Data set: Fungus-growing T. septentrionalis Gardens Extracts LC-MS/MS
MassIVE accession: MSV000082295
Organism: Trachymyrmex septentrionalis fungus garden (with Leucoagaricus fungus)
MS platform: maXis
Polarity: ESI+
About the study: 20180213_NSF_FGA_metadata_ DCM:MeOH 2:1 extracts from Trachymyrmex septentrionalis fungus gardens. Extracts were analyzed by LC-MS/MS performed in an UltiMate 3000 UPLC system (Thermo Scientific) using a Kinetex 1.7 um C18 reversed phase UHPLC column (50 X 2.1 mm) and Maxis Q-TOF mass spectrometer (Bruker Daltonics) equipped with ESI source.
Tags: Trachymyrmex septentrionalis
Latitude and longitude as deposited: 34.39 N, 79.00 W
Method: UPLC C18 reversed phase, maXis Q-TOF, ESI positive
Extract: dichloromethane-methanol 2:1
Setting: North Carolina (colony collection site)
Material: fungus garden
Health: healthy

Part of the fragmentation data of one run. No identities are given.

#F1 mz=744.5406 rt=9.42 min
MZ = { 744.5436, 742.5399, 686.5063, 685.5232, 684.5162, 632.4138, 605.5428, 604.5355, 603.5378, 578.1490, 577.1514, 573.4062, 572.3836, 521.2941, 411.1711, 308.1464, 305.1686, 303.1519, 301.0570, 267.0671, 244.1320, 235.1765 };
relInt = { 100, 13, 3, 14, 25, 10, 3, 7, 14, 5, 5, 3, 4, 3, 3, 11, 9, 5, 4, 3, 6, 3 };

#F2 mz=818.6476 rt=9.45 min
MZ = { 818.6496, 816.5740, 815.5500, 800.5355, 758.5710, 707.5416, 706.5190, 673.5745, 650.4548, 648.4488, 647.4463, 594.4044, 550.4138, 482.2768, 449.2947, 447.3261, 418.2611, 417.2977, 376.2352, 362.2448, 306.1295, 231.1247 };
relInt = { 100, 15, 11, 9, 8, 17, 10, 8, 14, 16, 11, 18, 8, 8, 11, 9, 12, 7, 9, 10, 19, 8 };

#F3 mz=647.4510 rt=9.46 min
MZ = { 647.4522, 589.4184, 587.4326, 538.3399, 537.3228, 536.3221, 535.3591, 535.3129, 475.3018, 474.2857, 397.3490, 369.3175, 366.3071, 365.1924, 363.1793, 240.1278, 237.2182, 213.0716, 212.0475, 211.0544, 193.0425, 167.0665 };
relInt = { 100, 9, 22, 6, 6, 6, 10, 27, 19, 11, 6, 8, 7, 6, 8, 6, 6, 9, 6, 22, 7, 7 };

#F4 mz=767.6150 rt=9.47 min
MZ = { 764.0172, 591.4258, 577.4882, 550.4803, 455.3474, 389.1885, 310.1375, 309.1571, 308.1476, 295.1429, 280.1533, 272.1238, 251.0908, 249.1296, 237.1129, 217.1854, 216.1302, 211.1384, 210.1099, 198.0800, 195.0097, 188.1382 };
relInt = { 14, 15, 19, 13, 20, 18, 15, 20, 100, 17, 21, 23, 15, 13, 17, 15, 13, 15, 15, 16, 18, 13 };

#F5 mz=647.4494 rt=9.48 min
MZ = { 647.4494, 589.4532, 587.4313, 535.3210, 475.3070, 475.2691, 459.3747, 423.1982, 369.3270, 367.2145, 352.2867, 351.3027, 304.1761, 284.2339, 257.2213, 217.0749, 211.0564, 190.1272, 167.0315, 164.1015, 149.0678, 97.0702 };
relInt = { 100, 16, 15, 24, 34, 15, 13, 18, 14, 14, 13, 17, 13, 15, 24, 15, 42, 12, 14, 12, 13, 14 };

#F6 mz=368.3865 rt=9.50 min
MZ = { 368.3846, 366.3695, 349.0523, 331.9507, 305.2430, 285.3061, 285.1618, 284.2933, 281.0447, 270.2754, 242.2159, 214.2065, 199.9654, 198.9758, 185.0383, 183.0732, 166.9864, 152.1164, 137.1314, 132.0990, 125.1310, 102.0921 };
relInt = { 100, 21, 6, 6, 4, 5, 4, 58, 6, 4, 6, 5, 8, 5, 7, 6, 6, 7, 5, 5, 5, 5 };

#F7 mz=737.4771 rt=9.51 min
MZ = { 737.4772, 735.4709, 735.4146, 734.4739, 695.4608, 643.5698, 576.4236, 575.4230, 570.3038, 498.2984, 450.9061, 403.2213, 308.1499, 291.1375, 262.1448, 258.2107, 253.1941, 245.1015, 241.2385, 213.0040, 205.1320, 164.0126 };
relInt = { 100, 6, 5, 6, 6, 6, 7, 12, 5, 6, 5, 5, 22, 5, 8, 5, 5, 5, 6, 5, 5, 6 };

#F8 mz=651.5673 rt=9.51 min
MZ = { 651.5643, 649.4607, 649.4072, 538.3486, 412.2982, 397.3401, 389.2427, 387.3180, 370.2969, 369.3090, 352.2799, 351.2995, 351.2654, 294.1283, 237.2208, 207.0740, 173.1288, 159.0754, 147.1155, 124.1190, 123.1159, 115.0819 };
relInt = { 53, 72, 21, 21, 29, 46, 20, 47, 27, 87, 46, 100, 22, 25, 44, 21, 20, 32, 21, 28, 25, 33 };

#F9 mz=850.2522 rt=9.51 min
MZ = { 445.1170, 431.1013, 430.0888, 429.0885, 415.0386, 373.0925, 372.0955, 371.0995, 360.0276, 359.0286, 357.0685, 356.0663, 355.0693, 341.0168, 300.0609, 299.0594, 285.0069, 282.0445, 281.0491, 266.9945, 225.0404, 223.0636 };
relInt = { 13, 5, 7, 18, 6, 8, 8, 29, 11, 20, 19, 30, 100, 20, 9, 26, 9, 6, 20, 7, 7, 16 };

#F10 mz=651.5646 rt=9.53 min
MZ = { 651.5720, 649.4641, 537.3414, 373.0835, 369.3134, 364.2493, 363.1730, 352.2952, 351.3015, 347.1992, 333.2853, 309.2908, 264.1211, 262.1041, 236.1241, 197.0029, 192.1408, 188.1103, 182.1288, 168.1012, 135.1196, 115.0836 };
relInt = { 34, 34, 18, 19, 57, 13, 14, 31, 67, 15, 21, 28, 13, 28, 22, 21, 16, 15, 18, 20, 14, 100 };

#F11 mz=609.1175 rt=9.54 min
MZ = { 447.3105, 445.1333, 444.1342, 443.1361, 442.1324, 414.1625, 409.2625, 381.2387, 292.1378, 277.1021, 275.1393, 274.2463, 257.2233, 229.9510, 229.1556, 191.9014, 166.1014, 165.0283, 162.9078, 154.9830, 147.1023, 107.0833 };
relInt = { 8, 10, 9, 35, 100, 8, 7, 8, 9, 13, 12, 8, 10, 9, 12, 9, 8, 8, 8, 18, 10, 8 };

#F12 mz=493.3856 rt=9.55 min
MZ = { 493.3820, 415.8075, 409.7771, 382.2560, 381.7955, 381.2590, 363.7914, 352.2807, 319.8001, 318.7901, 318.7498, 309.8088, 292.7993, 269.1400, 254.1510, 250.2200, 246.8065, 241.1337, 224.1345, 201.2041, 199.1549, 124.1446 };
relInt = { 100, 2, 3, 18, 4, 69, 3, 3, 2, 4, 4, 3, 3, 12, 2, 3, 3, 2, 2, 2, 2, 3 };

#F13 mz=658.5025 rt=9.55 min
MZ = { 658.5016, 656.4841, 625.4628, 601.4777, 549.3381, 548.3837, 547.3754, 546.3763, 545.3535, 544.3561, 489.3199, 435.2461, 434.2465, 433.2388, 432.2327, 416.2413, 370.2331, 358.3088, 322.1223, 297.1999, 288.2280, 150.0895 };
relInt = { 100, 11, 1, 1, 2, 2, 9, 20, 1, 4, 1, 2, 5, 1, 2, 3, 1, 1, 2, 1, 1, 1 };

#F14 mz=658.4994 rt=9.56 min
MZ = { 658.5002, 656.4818, 656.2704, 599.4595, 548.3900, 547.3848, 546.3724, 546.2883, 544.3532, 435.2468, 434.2477, 432.2347, 416.2430, 388.2493, 360.3286, 350.2657, 322.1240, 276.1255, 241.1553, 227.0966, 209.1153, 197.1679 };
relInt = { 100, 5, 2, 1, 2, 9, 20, 1, 1, 1, 11, 2, 2, 1, 1, 1, 2, 1, 1, 1, 1, 1 };

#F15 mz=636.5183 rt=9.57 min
MZ = { 599.4630, 580.3761, 579.3569, 454.2253, 453.2175, 327.0764, 265.1269, 264.1223, 254.1395, 251.0474, 236.1281, 225.0697, 218.1132, 192.1364, 191.1178, 190.1224, 181.1246, 163.1074, 151.0985, 150.0905, 115.1002, 115.0851 };
relInt = { 7, 8, 28, 5, 34, 15, 18, 100, 7, 7, 8, 5, 22, 40, 7, 47, 14, 21, 6, 6, 5, 8 };

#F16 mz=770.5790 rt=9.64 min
MZ = { 767.4473, 766.6168, 666.5344, 554.4221, 421.2570, 392.2071, 279.0376, 225.0755, 211.0726, 205.0879, 204.0847, 194.9998, 188.0769, 187.0761, 186.0739, 168.0645, 144.0682, 138.0526, 127.0396, 126.0518, 124.0386, 120.9702 };
relInt = { 7, 6, 9, 7, 13, 7, 7, 6, 6, 13, 100, 19, 6, 10, 70, 47, 24, 52, 9, 15, 6, 9 };

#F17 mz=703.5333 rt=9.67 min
MZ = { 700.3615, 649.9628, 645.5038, 564.5154, 563.4987, 550.4044, 511.3872, 498.3895, 497.3689, 425.3182, 363.1704, 355.0647, 337.2319, 290.2180, 266.1726, 265.1759, 247.2353, 193.1160, 181.1204, 177.0862, 137.1310, 137.0654 };
relInt = { 5, 5, 13, 5, 12, 6, 5, 7, 9, 16, 6, 13, 25, 5, 5, 26, 5, 15, 6, 100, 6, 7 };

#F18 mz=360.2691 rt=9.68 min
MZ = { 360.2742, 344.1350, 250.0496, 174.0111, 151.1583, 150.0316, 149.0273, 136.0250, 133.0998 };
relInt = { 100, 6, 7, 7, 9, 18, 6, 14, 5 };

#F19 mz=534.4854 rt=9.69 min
MZ = { 534.4882, 531.5056, 488.4857, 399.7738, 363.7858, 336.8060, 334.8112, 318.8138, 318.7854, 285.2624, 284.2541, 282.2844, 278.2395, 272.8237, 238.2499, 235.8161, 224.2393, 202.0341, 172.8579, 167.9881, 111.1193, 109.0984 };
relInt = { 12, 9, 13, 10, 25, 13, 11, 9, 9, 17, 52, 11, 8, 11, 100, 9, 11, 10, 10, 10, 10, 13 };

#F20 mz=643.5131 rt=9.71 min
MZ = { 618.9205, 497.3791, 410.3156, 409.2826, 373.2765, 339.2508, 338.2319, 337.2325, 325.8648, 302.1803, 299.0560, 237.1641, 235.1640, 206.1037, 194.1199, 193.1177, 191.1035, 179.0951, 178.0944, 177.0862, 110.0572 };
relInt = { 3, 16, 2, 3, 2, 2, 11, 45, 2, 2, 2, 2, 2, 2, 4, 66, 4, 6, 9, 100, 3 };

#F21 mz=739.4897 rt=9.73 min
MZ = { 739.4963, 737.4907, 701.4315, 575.4239, 567.3318, 456.1974, 445.1945, 392.2552, 380.2147, 368.9863, 355.0585, 347.2578, 347.2144, 333.0478, 309.1340, 303.3041, 267.0880, 236.1521, 206.1141, 178.0561, 164.0130, 110.0940 };
relInt = { 100, 6, 9, 8, 16, 6, 7, 6, 6, 6, 6, 5, 6, 8, 8, 5, 7, 5, 5, 6, 5, 5 };

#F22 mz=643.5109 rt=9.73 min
MZ = { 641.3483, 557.4672, 498.3745, 497.3801, 487.3038, 446.1925, 413.1136, 382.2422, 339.2442, 337.2310, 324.2562, 303.9312, 292.0866, 265.1801, 260.0370, 249.1453, 226.2543, 215.1431, 193.1167, 179.1052, 178.0914, 177.0866 };
relInt = { 5, 5, 7, 16, 5, 3, 3, 4, 8, 49, 3, 4, 4, 4, 4, 5, 4, 4, 36, 5, 8, 100 };

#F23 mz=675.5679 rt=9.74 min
MZ = { 673.5452, 672.5603, 497.3800, 378.3264, 377.3165, 376.3271, 374.3015, 373.2812, 359.3065, 358.1628, 340.3018, 337.2388, 337.2130, 332.3062, 275.2307, 265.2072, 195.1194, 193.1167, 178.0961, 177.0861, 116.0867, 115.0842 };
relInt = { 29, 18, 17, 13, 13, 10, 14, 10, 14, 11, 14, 45, 16, 10, 10, 11, 10, 29, 15, 41, 13, 100 };

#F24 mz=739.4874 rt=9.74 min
MZ = { 739.4971, 737.4868, 721.3964, 701.4464, 680.4600, 679.4423, 575.4277, 567.3187, 511.2758, 415.2417, 410.2442, 408.3126, 392.3647, 302.0929, 281.0131, 246.0345, 236.9994, 234.9781, 222.9996, 207.0359, 173.0785, 112.0486 };
relInt = { 100, 21, 11, 37, 14, 12, 18, 17, 21, 11, 12, 13, 11, 11, 11, 11, 12, 15, 11, 11, 15, 12 };

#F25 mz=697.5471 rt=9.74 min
MZ = { 697.5478, 695.5932, 660.6654, 637.4013, 621.9012, 576.5257, 568.3220, 533.2491, 531.4266, 531.1987, 518.9786, 417.2973, 399.2975, 379.3016, 317.1707, 315.1353, 259.1597, 211.0382, 163.0383, 162.1333, 151.1459, 129.1042 };
relInt = { 100, 7, 6, 12, 7, 6, 9, 7, 6, 7, 6, 6, 52, 6, 8, 6, 6, 7, 7, 6, 6, 6 };

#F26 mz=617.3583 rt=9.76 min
MZ = { 617.3541, 569.2917, 558.0128, 540.0020, 478.1351, 477.9926, 477.7625, 476.7670, 461.3845, 352.1245, 351.1281, 344.2907, 338.1120, 336.1100, 334.1146, 333.1130, 292.1007, 220.1877, 219.1716, 213.0906, 205.1198, 146.9713 };
relInt = { 12, 28, 22, 21, 8, 11, 16, 9, 8, 12, 23, 9, 16, 13, 7, 58, 11, 11, 100, 8, 8, 8 };

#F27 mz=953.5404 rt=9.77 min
MZ = { 823.4662, 768.3589, 733.4308, 732.4219, 731.4121, 712.2838, 677.3666, 676.3522, 675.3525, 620.2954, 619.2994, 619.2158, 564.2682, 564.2318, 563.2267, 527.2996, 472.2368, 471.2305, 415.1668, 287.1799, 206.1257, 163.1087 };
relInt = { 10, 11, 20, 23, 51, 20, 14, 25, 81, 33, 51, 12, 14, 19, 100, 19, 9, 13, 14, 16, 9, 21 };

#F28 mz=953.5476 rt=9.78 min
MZ = { 732.4199, 731.4003, 730.3031, 729.2965, 712.2738, 711.2717, 676.3568, 675.3533, 621.3306, 620.2908, 619.5248, 619.2856, 564.3969, 564.2308, 563.2256, 527.2978, 471.2450, 415.2030, 249.1071, 205.1207, 163.1071, 149.0598 };
relInt = { 22, 26, 8, 13, 16, 8, 40, 52, 9, 33, 8, 62, 10, 44, 100, 15, 11, 10, 14, 9, 20, 7 };

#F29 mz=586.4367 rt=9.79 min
MZ = { 586.4305, 558.0182, 532.3771, 531.3764, 530.3768, 477.3000, 475.9815, 475.3698, 475.3130, 474.3776, 474.3125, 435.9901, 420.2499, 419.2603, 418.2502, 362.1888, 362.1522, 349.9671, 329.9563, 324.2047, 250.0598, 240.1087 };
relInt = { 12, 17, 4, 11, 30, 3, 4, 2, 39, 2, 100, 3, 2, 9, 44, 12, 3, 2, 3, 3, 3, 3 };

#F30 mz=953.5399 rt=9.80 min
MZ = { 935.5275, 732.4239, 731.4166, 729.2823, 712.2791, 677.3594, 676.3511, 675.3438, 620.2939, 619.2903, 565.2238, 564.2286, 563.2249, 527.2858, 471.2438, 453.2328, 415.1772, 386.1721, 219.0011, 205.1306, 163.1113, 149.0591 };
relInt = { 8, 29, 33, 12, 8, 7, 55, 53, 12, 62, 9, 55, 100, 14, 14, 6, 11, 7, 7, 6, 9, 13 };

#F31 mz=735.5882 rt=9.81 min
MZ = { 735.5891, 733.4075, 732.4209, 652.5398, 651.5417, 624.4692, 539.3865, 521.3983, 521.3315, 493.4016, 427.2817, 409.2767, 409.2524, 409.2055, 392.2513, 391.2582, 279.1345, 270.1463, 239.1060, 233.1260, 179.1313, 163.1132 };
relInt = { 23, 6, 19, 7, 8, 7, 8, 21, 9, 8, 8, 13, 6, 5, 13, 100, 24, 8, 5, 11, 6, 16 };

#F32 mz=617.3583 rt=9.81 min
MZ = { 577.2314, 569.2956, 540.0207, 477.7544, 475.1739, 463.1112, 457.2050, 353.1234, 351.1036, 335.1301, 335.0968, 334.1087, 333.1101, 318.0730, 304.1559, 290.1169, 261.1781, 220.1723, 219.1715, 203.1052, 199.1478, 168.8127 };
relInt = { 10, 7, 7, 7, 10, 7, 11, 7, 16, 9, 8, 9, 25, 8, 9, 8, 7, 26, 100, 7, 8, 7 };

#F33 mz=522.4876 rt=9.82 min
MZ = { 476.4839, 285.2596, 284.2565, 273.2573, 272.2542, 239.2524, 238.2518, 227.2518, 227.0361, 226.2502, 154.1593, 124.1230, 109.0992 };
relInt = { 2, 10, 36, 2, 17, 14, 100, 10, 3, 56, 2, 2, 3 };

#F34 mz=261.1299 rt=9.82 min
MZ = { 261.1264, 248.1042, 241.1134, 228.8983, 200.8515 };
relInt = { 100, 8, 9, 11, 17 };

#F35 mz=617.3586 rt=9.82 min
MZ = { 615.5721, 577.2158, 540.0147, 477.2682, 457.1860, 452.7947, 381.2427, 352.1262, 351.1247, 338.1162, 336.1234, 335.1262, 335.0984, 333.1136, 325.1232, 324.0889, 320.2997, 319.1212, 221.1794, 220.1767, 219.1753, 163.1099 };
relInt = { 6, 7, 12, 9, 6, 6, 6, 10, 19, 7, 24, 7, 6, 26, 6, 6, 6, 6, 7, 16, 100, 9 };

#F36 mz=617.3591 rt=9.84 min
MZ = { 615.5635, 595.2403, 570.2974, 477.9868, 475.1738, 450.2379, 351.1331, 338.1230, 337.1097, 336.1178, 335.1085, 333.1094, 319.1167, 317.0951, 291.0971, 263.0500, 259.1653, 220.1778, 219.1730, 189.1245, 165.0673, 95.0875 };
relInt = { 7, 5, 5, 8, 10, 5, 18, 6, 5, 14, 7, 33, 7, 5, 5, 5, 9, 10, 100, 5, 5, 6 };

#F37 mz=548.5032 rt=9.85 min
MZ = { 546.0692, 306.1459, 305.1354, 299.2766, 298.3724, 298.2698, 292.2538, 285.2585, 284.2573, 266.9959, 253.2690, 252.2669, 239.1185, 238.2476, 238.2078, 215.0483, 211.9650, 193.0062, 178.0297, 164.9125, 151.1465, 117.9580 };
relInt = { 13, 10, 38, 21, 11, 69, 10, 14, 22, 9, 25, 100, 9, 80, 11, 11, 11, 10, 10, 9, 15, 17 };

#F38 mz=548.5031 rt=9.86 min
MZ = { 405.3290, 405.3064, 305.1335, 298.2729, 285.2616, 284.2545, 282.2740, 270.2444, 253.2695, 252.2691, 239.2517, 238.2499, 231.1841, 225.2370, 224.2374, 222.2177, 194.0140, 193.0790, 193.0141, 169.9916, 115.9627, 107.0826 };
relInt = { 18, 15, 71, 36, 24, 35, 13, 15, 13, 56, 17, 100, 14, 15, 90, 20, 15, 16, 79, 13, 13, 15 };

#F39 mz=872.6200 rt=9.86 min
MZ = { 872.6249, 870.6183, 870.5777, 869.6032, 831.0027, 812.6001, 761.5197, 742.4319, 701.4765, 663.3912, 463.7337, 420.1931, 405.2313, 380.1661, 363.1518, 362.1551, 336.1277, 335.1561, 288.1577, 209.1322, 207.1342, 183.0882 };
relInt = { 100, 9, 8, 6, 6, 6, 11, 7, 11, 6, 8, 7, 8, 6, 14, 8, 12, 6, 8, 8, 5, 6 };

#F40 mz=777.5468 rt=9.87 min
MZ = { 777.5511, 775.5388, 717.5467, 665.4164, 642.3003, 603.5317, 552.3356, 432.2590, 431.0717, 419.2306, 404.1877, 358.0523, 351.3077, 309.0943, 299.0667, 285.1002, 283.0848, 267.0890, 267.0479, 203.0713, 176.1094, 115.9662 };
relInt = { 100, 47, 20, 11, 16, 13, 12, 11, 15, 15, 13, 13, 11, 15, 29, 14, 19, 33, 12, 18, 12, 15 };

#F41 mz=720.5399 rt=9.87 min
MZ = { 720.5426, 662.5262, 634.4315, 609.4198, 608.4081, 607.3751, 548.4055, 502.3893, 497.2891, 496.2857, 452.3007, 436.2709, 392.2790, 324.1683, 324.1435, 320.9863, 278.1373, 261.1753, 260.1275, 234.1490, 194.9948, 135.0922 };
relInt = { 100, 6, 6, 13, 24, 6, 16, 5, 9, 22, 14, 13, 8, 8, 11, 5, 12, 6, 5, 7, 5, 7 };

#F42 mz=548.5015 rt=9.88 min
MZ = { 509.3781, 491.4215, 380.2370, 378.3830, 306.1424, 305.1371, 300.0586, 298.2738, 284.2503, 270.2407, 252.2691, 238.2425, 225.2457, 224.2696, 224.2341, 211.0298, 209.9986, 193.0109, 191.1026, 188.0223, 137.1305, 110.1032 };
relInt = { 9, 11, 9, 9, 17, 39, 11, 15, 9, 40, 41, 9, 18, 11, 100, 12, 9, 39, 11, 8, 8, 15 };

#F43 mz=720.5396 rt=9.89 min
MZ = { 720.5427, 679.5299, 629.0498, 610.4167, 609.4184, 608.4182, 578.5378, 548.3833, 497.2896, 496.2863, 454.3044, 452.3043, 436.2662, 392.2835, 390.2639, 384.1718, 324.1404, 306.1383, 278.1341, 261.1314, 260.1218, 111.1169 };
relInt = { 100, 8, 6, 16, 29, 64, 9, 22, 17, 59, 9, 9, 14, 9, 18, 7, 20, 8, 21, 7, 6, 5 };

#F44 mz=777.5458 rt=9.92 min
MZ = { 777.5517, 775.5407, 774.5942, 734.3474, 717.5168, 665.4226, 555.4225, 512.3591, 511.3485, 387.7279, 362.3440, 359.0360, 342.1713, 321.1936, 285.1112, 267.0815, 265.0676, 250.0711, 220.1752, 219.1733, 175.1163, 163.1098 };
relInt = { 97, 75, 100, 16, 37, 20, 26, 62, 80, 19, 16, 21, 18, 17, 20, 38, 19, 27, 31, 70, 19, 28 };

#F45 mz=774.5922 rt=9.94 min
MZ = { 774.5988, 771.0179, 607.4031, 569.3817, 556.4254, 555.4266, 512.3999, 512.3629, 511.3596, 497.3442, 492.2369, 427.2726, 349.2456, 305.1997, 293.1954, 293.1680, 287.1649, 268.0881, 267.0770, 220.1713, 219.2003, 219.1710 };
relInt = { 100, 9, 10, 9, 20, 14, 18, 30, 96, 9, 9, 9, 8, 14, 12, 14, 9, 9, 16, 8, 16, 59 };

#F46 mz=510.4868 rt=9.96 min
MZ = { 273.2602, 272.2566, 227.2553, 226.2509 };
relInt = { 2, 16, 16, 100 };

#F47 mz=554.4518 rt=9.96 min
MZ = { 554.4502, 551.4190, 551.3534, 550.6090, 536.3163, 511.1369, 491.5565, 467.9485, 421.2359, 385.0620, 361.7407, 355.0515, 296.2970, 292.1543, 286.0039, 272.2556, 269.2204, 226.2519, 168.9825, 105.0525 };
relInt = { 100, 1, 3, 2, 2, 2, 2, 1, 3, 3, 2, 2, 2, 3, 4, 6, 3, 15, 3, 4 };

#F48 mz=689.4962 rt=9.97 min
MZ = { 689.4937, 687.1570, 579.3981, 578.3747, 577.3675, 554.4493, 521.3065, 467.2442, 466.2430, 465.2464, 452.9710, 452.3316, 380.2539, 368.2520, 325.1926, 253.1106, 248.9138, 242.0805, 214.0744, 187.0375, 183.9975, 115.0877 };
relInt = { 100, 4, 3, 18, 34, 4, 5, 4, 7, 14, 3, 4, 4, 5, 4, 5, 3, 4, 4, 3, 4, 5 };

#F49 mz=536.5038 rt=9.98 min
MZ = { 299.2720, 298.2729, 273.2599, 272.2585, 253.2696, 252.2666, 228.2646, 227.2549, 226.2503, 123.1141, 100.1281 };
relInt = { 4, 30, 2, 4, 19, 100, 4, 7, 37, 2, 2 };

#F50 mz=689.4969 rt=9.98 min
MZ = { 689.4982, 687.5356, 620.7068, 580.3854, 579.3804, 578.3702, 577.4761, 577.3707, 554.4475, 513.2816, 467.2571, 465.2492, 325.1967, 308.1476, 291.0898, 287.1311, 229.0829, 228.0919, 221.0478, 201.0084, 169.0519, 115.0028 };
relInt = { 100, 4, 5, 5, 6, 9, 4, 27, 3, 3, 4, 12, 3, 3, 3, 3, 4, 3, 3, 3, 3, 4 };

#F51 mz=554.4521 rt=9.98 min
MZ = { 554.4538, 552.6229, 552.5518, 552.4850, 551.6358, 551.6021, 549.5656, 509.8651, 473.4251, 337.1125, 319.2824, 317.0648, 300.2336, 259.1702, 241.0016, 227.2587, 226.2335, 223.1006, 181.0217, 174.9859, 174.1514, 170.9893 };
relInt = { 100, 6, 9, 6, 9, 6, 4, 6, 8, 11, 8, 9, 8, 8, 7, 8, 7, 4, 8, 8, 9, 11 };

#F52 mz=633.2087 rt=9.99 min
MZ = { 633.2120, 631.4917, 467.2248, 466.2208, 410.1628, 397.1571, 396.1436, 356.1121, 355.1042, 354.1011, 341.0739, 340.0872, 313.0621, 298.0323, 259.1368, 254.0822, 243.8766, 243.1850, 226.0541, 217.0704, 199.1293, 191.0424 };
relInt = { 63, 30, 24, 57, 100, 20, 98, 29, 57, 67, 21, 24, 22, 21, 30, 20, 23, 34, 37, 21, 20, 23 };

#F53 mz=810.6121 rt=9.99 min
MZ = { 808.5826, 807.5908, 806.5893, 646.3698, 580.4715, 550.5015, 550.3539, 424.2734, 368.2056, 336.1471, 318.1286, 246.1507, 204.0860, 186.0757, 168.0629, 145.0674, 144.0641, 140.0717, 138.0528, 128.0393, 126.0534, 125.9983 };
relInt = { 9, 8, 16, 5, 8, 5, 5, 8, 6, 15, 5, 5, 100, 69, 44, 5, 18, 5, 71, 7, 47, 5 };

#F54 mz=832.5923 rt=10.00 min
MZ = { 832.5922, 773.5894, 729.6172, 696.4385, 691.5248, 652.5282, 630.3588, 629.5203, 580.4865, 564.3726, 564.3331, 550.3423, 543.3706, 450.1674, 378.1956, 359.1170, 315.0871, 285.0569, 260.0089, 186.0684, 168.0757, 138.0568 };
relInt = { 100, 3, 3, 3, 4, 4, 3, 4, 5, 6, 3, 17, 5, 3, 4, 3, 4, 3, 4, 8, 5, 6 };

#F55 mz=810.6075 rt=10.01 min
MZ = { 807.5845, 806.5789, 393.2096, 362.1613, 336.1449, 334.1346, 291.1870, 284.1021, 246.1387, 211.0648, 204.0834, 191.1767, 186.0752, 168.0647, 161.0744, 144.0744, 140.0798, 138.9156, 138.0520, 126.0522, 111.0350, 110.9665 };
relInt = { 15, 11, 11, 10, 18, 10, 16, 9, 17, 9, 100, 10, 25, 26, 8, 9, 14, 9, 50, 16, 10, 10 };

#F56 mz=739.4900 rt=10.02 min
MZ = { 739.4910, 710.0919, 686.1420, 681.2772, 573.2443, 550.4062, 522.4001, 450.2366, 409.2716, 396.1267, 391.2959, 391.2651, 297.1425, 295.1668, 289.2271, 283.1461, 265.2555, 265.0256, 236.1525, 214.1651, 212.1443, 133.0112 };
relInt = { 100, 5, 3, 3, 4, 3, 4, 3, 4, 4, 4, 3, 5, 3, 6, 4, 3, 3, 3, 4, 3, 3 };

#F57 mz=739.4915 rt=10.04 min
MZ = { 739.4991, 737.4399, 735.4562, 680.2803, 608.5155, 597.3443, 573.2595, 522.3942, 521.4084, 521.3774, 493.4093, 409.2699, 406.3073, 399.1878, 391.2571, 331.9740, 308.0512, 305.1760, 293.1471, 242.1320, 217.1001, 205.1319 };
relInt = { 100, 5, 11, 3, 4, 4, 5, 7, 5, 4, 3, 7, 4, 3, 6, 3, 3, 5, 5, 5, 7, 4 };

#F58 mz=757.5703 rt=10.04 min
MZ = { 757.5764, 754.5124, 646.4490, 645.4483, 623.3143, 579.8638, 515.3877, 515.3469, 500.3625, 475.2952, 444.8252, 431.2617, 431.0770, 368.0046, 363.1519, 267.0807, 259.0343, 233.1628, 231.0578, 181.0481, 169.0168, 161.1358 };
relInt = { 100, 3, 6, 12, 3, 2, 13, 4, 3, 4, 3, 3, 2, 2, 3, 3, 3, 3, 3, 3, 3, 3 };

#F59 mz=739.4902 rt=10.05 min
MZ = { 739.4902, 737.4770, 686.1424, 628.4752, 623.4616, 540.4051, 539.4033, 474.3701, 420.3140, 410.2709, 407.2213, 392.2979, 392.2693, 391.2585, 379.2510, 363.2183, 279.1375, 241.0679, 225.2194, 223.0956, 173.1550, 115.0836 };
relInt = { 100, 11, 15, 9, 14, 9, 8, 8, 8, 12, 13, 9, 10, 15, 8, 8, 9, 8, 14, 13, 9, 12 };

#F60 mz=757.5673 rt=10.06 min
MZ = { 757.5688, 753.5135, 692.5317, 691.5270, 646.4679, 645.4470, 563.4747, 534.9907, 517.0013, 515.3771, 438.3246, 432.2585, 431.2581, 353.3118, 320.1300, 306.1938, 271.0943, 247.1788, 239.1511, 234.1650, 194.9917, 140.9874 };
relInt = { 100, 9, 8, 10, 7, 22, 9, 6, 7, 22, 6, 18, 12, 7, 7, 8, 7, 6, 7, 6, 7, 6 };

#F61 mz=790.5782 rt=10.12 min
MZ = { 790.5789, 789.0742, 788.5857, 788.1453, 787.6154, 787.0388, 786.5660, 679.4683, 678.4747, 678.3870, 677.4015, 548.3828, 511.1743, 476.7238, 463.2697, 448.2701, 309.1809, 265.1408, 249.1138, 236.0898, 208.9854, 136.0679 };
relInt = { 100, 6, 8, 6, 15, 11, 6, 14, 7, 9, 8, 7, 6, 7, 7, 7, 7, 6, 7, 6, 8, 7 };

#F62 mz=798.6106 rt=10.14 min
MZ = { 795.5775, 795.3738, 794.5667, 589.3856, 538.2878, 417.2707, 293.1767, 205.0887, 204.0842, 204.0554, 203.0244, 195.0020, 187.0770, 186.0723, 170.0713, 169.0596, 168.0650, 147.0585, 144.0619, 138.0535, 126.0831, 126.0530 };
relInt = { 13, 7, 20, 5, 6, 6, 6, 7, 100, 11, 6, 11, 8, 41, 5, 5, 63, 6, 12, 100, 8, 26 };

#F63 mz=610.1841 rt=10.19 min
MZ = { 418.9962, 415.0403, 401.9828, 400.9792, 357.0650, 356.0701, 355.0703, 355.0367, 326.9566, 299.0602, 287.0045, 286.0089, 285.0091, 281.0509, 268.0016, 266.9973, 240.0940, 239.0942, 221.0829, 167.0498, 149.0424, 147.0625 };
relInt = { 22, 19, 11, 30, 18, 45, 100, 19, 11, 53, 11, 19, 58, 36, 10, 31, 12, 87, 53, 17, 43, 34 };
